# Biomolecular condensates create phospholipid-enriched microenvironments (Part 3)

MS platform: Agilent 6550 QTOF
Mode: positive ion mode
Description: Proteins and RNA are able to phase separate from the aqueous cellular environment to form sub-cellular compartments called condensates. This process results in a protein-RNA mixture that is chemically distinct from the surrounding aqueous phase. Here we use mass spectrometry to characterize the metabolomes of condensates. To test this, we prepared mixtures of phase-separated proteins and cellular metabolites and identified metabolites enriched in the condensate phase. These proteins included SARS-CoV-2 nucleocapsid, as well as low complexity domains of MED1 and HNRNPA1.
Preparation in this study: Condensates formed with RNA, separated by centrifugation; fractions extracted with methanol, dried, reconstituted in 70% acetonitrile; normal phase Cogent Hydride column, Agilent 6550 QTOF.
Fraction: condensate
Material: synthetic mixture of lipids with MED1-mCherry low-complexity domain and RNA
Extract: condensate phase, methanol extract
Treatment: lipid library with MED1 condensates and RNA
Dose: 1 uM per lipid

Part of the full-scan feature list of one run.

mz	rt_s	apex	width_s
261.111	1084	1.0e4	140
240.918	1084	7.8e3	64
479.024	1084	6.3e3	70
680.422	1084	5.7e3	94
404.922	1084	2.9e3	42
365.254	1084	2.5e3	17
382.886	1084	2.5e3	66
171.103	1084	2.1e3	7
377.302	1084	2.1e3	27
246.171	1084	1.9e3	13
140.959	1085	1.5e4	84
144.985	1085	5.8e3	61
393.297	1085	4.4e3	78
285.241	1085	4.3e3	23
339.156	1085	3.9e3	76
292.919	1085	3.6e3	90
471.057	1085	3.2e3	79
270.212	1085	2.8e3	78
361.161	1085	2.4e3	11
323.154	1085	2.4e3	13
115.086	1085	1.9e3	4
395.042	1086	1.6e4	68
302.147	1086	7.3e3	112
300.939	1086	4.6e3	66
711.408	1086	4.4e3	84
313.274	1086	4.1e3	21
717.080	1087	1.3e4	118
292.160	1087	4.7e3	72
148.998	1087	3.7e3	12
321.165	1087	3.2e3	8
346.171	1087	3.0e3	34
195.065	1087	2.9e3	35
162.941	1087	2.6e3	46
381.165	1088	1.7e4	87
343.224	1088	8.0e3	47
184.968	1088	6.2e3	83
313.196	1088	5.4e3	12
356.153	1088	4.6e3	74
345.201	1088	3.6e3	22
212.175	1088	2.3e3	7
231.061	1089	1.5e4	106
258.949	1089	5.6e3	81
709.114	1089	5.4e3	100
289.243	1089	3.9e3	8
203.143	1089	3.1e3	68
331.222	1089	2.9e3	8
365.193	1089	2.8e3	39
371.195	1089	2.8e3	17
387.075	1090	6.9e3	88
287.232	1090	4.3e3	7
280.204	1090	3.0e3	9
421.331	1090	2.7e3	12
245.078	1090	2.6e3	66
554.991	1090	2.4e3	25
420.245	1090	2.0e3	5
1031.152	1090	1.8e3	11
373.060	1091	4.0e4	95
244.934	1091	1.1e4	96
232.155	1091	3.3e3	74
181.085	1091	3.2e3	46
469.078	1091	2.8e3	49
360.046	1092	1.3e4	106
207.100	1092	4.1e3	92
141.065	1092	3.0e3	80
230.176	1092	2.7e3	24
396.045	1092	2.5e3	43
336.078	1092	2.1e3	14
695.098	1093	1.6e4	140
278.903	1093	9.4e3	100
687.132	1093	5.9e3	110
263.163	1093	4.3e3	92
314.239	1093	3.5e3	89
266.182	1093	2.9e3	6
451.316	1093	2.2e3	14
712.412	1093	2.0e3	5
375.215	1094	3.9e3	93
285.132	1094	2.5e3	22
365.196	1094	2.5e3	5
353.169	1094	2.4e3	28
373.267	1094	2.4e3	25
266.915	1094	2.3e3	52
286.239	1094	2.1e3	6
248.134	1095	1.9e4	110
300.885	1095	6.5e3	62
365.135	1095	5.0e3	84
297.278	1095	4.4e3	101
286.208	1095	3.2e3	77
342.199	1095	2.9e3	13
352.081	1096	1.1e4	115
233.079	1096	8.0e3	114
367.259	1096	3.6e3	17
226.188	1096	3.0e3	9
148.983	1096	2.6e3	8
241.106	1096	2.5e3	15
313.236	1097	1.4e4	152
318.916	1097	4.0e3	13
285.241	1097	3.8e3	4
361.048	1097	3.4e3	23
141.113	1097	3.2e3	39
182.079	1097	3.1e3	9
275.170	1097	3.0e3	8
328.254	1097	2.9e3	58
401.212	1097	2.7e3	7
357.311	1097	2.6e3	17
295.261	1097	2.3e3	11
308.227	1097	2.1e3	11
301.142	1098	3.7e4	125
365.094	1098	1.5e4	138
232.952	1098	8.1e3	77
321.240	1098	6.1e3	92
275.165	1098	3.5e3	33
243.936	1098	3.1e3	66
280.207	1098	3.0e3	8
148.997	1098	2.6e3	17
300.166	1099	1.9e4	117
679.418	1099	1.4e4	92
332.185	1099	1.3e4	127
349.191	1099	1.2e4	118
327.209	1099	8.3e3	41
419.241	1099	7.0e3	87
374.063	1099	6.1e3	90
259.166	1099	3.1e3	36
369.169	1100	7.7e3	53
259.195	1100	4.4e3	10
344.219	1100	2.9e3	9
181.123	1100	2.8e3	19
317.941	1100	2.8e3	20
554.991	1100	2.6e3	7
278.267	1100	2.5e3	10
207.137	1100	2.4e3	33
363.178	1101	1.3e4	125
341.275	1101	4.9e3	23
287.235	1101	4.8e3	11
716.492	1101	4.6e3	105
217.105	1101	4.1e3	102
228.232	1101	4.0e3	94
256.192	1101	3.4e3	72
220.934	1101	3.4e3	54
267.231	1101	2.9e3	60
211.170	1101	2.5e3	23
455.311	1101	2.1e3	8
427.352	1101	2.1e3	6
277.143	1102	2.1e4	101
297.240	1102	9.7e3	126
281.173	1102	8.6e3	125
199.176	1102	7.5e3	40
219.936	1102	3.6e3	69
321.204	1102	3.5e3	86
340.082	1102	2.9e3	39
171.102	1102	2.7e3	24
208.133	1102	2.5e3	9
268.162	1102	2.4e3	11
377.303	1102	2.3e3	15
305.172	1103	8.3e3	86
129.102	1103	3.2e3	91
250.185	1103	2.6e3	15
307.300	1104	7.5e3	70
309.171	1104	6.6e3	100
323.256	1104	3.3e3	85
349.233	1104	3.0e3	45
280.199	1104	2.6e3	9
341.307	1104	2.4e3	14
319.152	1104	2.2e3	15
179.143	1104	1.8e3	8
265.106	1105	6.0e3	51
413.269	1105	5.4e3	77
359.184	1105	5.2e3	33
278.145	1105	4.3e3	72
298.205	1105	2.3e3	29
397.268	1105	2.2e3	24
420.244	1105	2.1e3	12
291.157	1106	2.3e4	104
269.209	1106	1.3e4	107
119.086	1106	1.0e4	63
715.489	1106	9.1e3	130
426.292	1106	5.2e3	100
273.218	1106	5.0e3	68
259.199	1106	4.4e3	11
289.244	1106	4.0e3	10
155.107	1106	2.9e3	48
319.186	1106	2.8e3	37
294.951	1106	2.6e3	14
292.275	1106	2.4e3	29
356.319	1106	2.3e3	10
335.128	1107	6.1e3	93
194.118	1107	4.3e3	62
303.156	1107	4.2e3	46
195.065	1107	3.5e3	26
748.483	1107	3.0e3	45
341.242	1107	2.9e3	10
199.133	1107	2.7e3	36
261.183	1107	2.0e3	7
227.158	1108	6.2e3	13
339.291	1108	2.3e3	8
385.340	1108	2.2e3	15
335.181	1109	1.2e4	75
357.128	1109	5.5e3	46
281.209	1109	4.0e3	47
243.195	1109	3.6e3	34
243.167	1109	2.5e3	21
